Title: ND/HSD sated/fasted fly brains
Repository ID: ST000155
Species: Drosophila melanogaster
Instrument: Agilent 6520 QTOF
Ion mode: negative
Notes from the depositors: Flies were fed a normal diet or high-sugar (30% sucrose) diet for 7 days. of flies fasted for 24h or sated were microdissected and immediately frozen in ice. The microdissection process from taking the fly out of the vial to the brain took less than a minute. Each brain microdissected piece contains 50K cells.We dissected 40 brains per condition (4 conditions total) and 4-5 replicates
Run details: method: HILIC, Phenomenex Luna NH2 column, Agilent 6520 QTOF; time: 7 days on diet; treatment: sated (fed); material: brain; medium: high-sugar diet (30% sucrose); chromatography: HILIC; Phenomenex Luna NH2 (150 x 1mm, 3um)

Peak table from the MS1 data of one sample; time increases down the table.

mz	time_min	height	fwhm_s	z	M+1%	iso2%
372.866	17.68	7.5e2	10	-	-	-
259.042	17.68	6.9e2	12	-	-	-
257.922	17.69	8.3e2	23	-	-	-
176.982	17.69	7.3e2	10	-	-	-
430.834	17.74	8.3e2	33	-	-	-
171.007	17.76	2.1e3	10	-	-	-
295.995	17.76	9.8e2	6	-	-	-
176.978	17.78	6.9e2	14	-	-	-
669.458	17.79	7.1e2	35	-	-	-
239.015	17.81	1.1e3	9	-	-	-
440.870	17.83	8.0e2	24	-	-	-
214.915	17.84	1.6e3	48	-	-	-
188.904	17.86	8.5e2	15	-	-	-
98.952	17.91	7.7e2	23	-	-	-
248.872	17.91	7.4e2	19	-	-	-
156.948	17.93	1.6e3	28	-	-	-
239.019	17.93	1.2e3	6	-	-	-
140.937	17.93	7.7e2	13	-	-	-
174.956	17.94	2.6e3	109	-	-	-
196.904	17.94	1.2e3	13	-	-	-
152.933	17.94	6.9e2	25	-	-	-
270.885	17.96	1.3e3	22	-	-	-
325.022	17.96	7.0e2	7	-	-	-
156.946	17.98	2.0e3	62	-	-	-
352.857	17.98	2.0e3	49	-	-	-
294.888	17.98	1.6e3	39	-	-	-
150.937	17.98	1.2e3	38	-	-	-
239.023	17.98	8.5e2	9	-	-	-
354.854	17.98	8.2e2	38	-	-	-
259.922	17.98	7.5e2	30	-	-	-
397.866	17.99	8.2e2	15	-	-	-
173.106	18.08	1.1e3	7	-	-	-
490.800	18.08	8.1e2	46	-	-	-
398.867	18.09	6.9e2	9	-	-	-
353.857	18.13	7.6e2	37	-	-	-
214.915	18.14	2.0e3	48	-	-	-
270.882	18.14	9.1e2	9	-	-	-
346.879	18.14	8.5e2	27	-	-	-
176.982	18.14	7.2e2	17	-	-	-
290.908	18.14	7.1e2	20	-	-	-
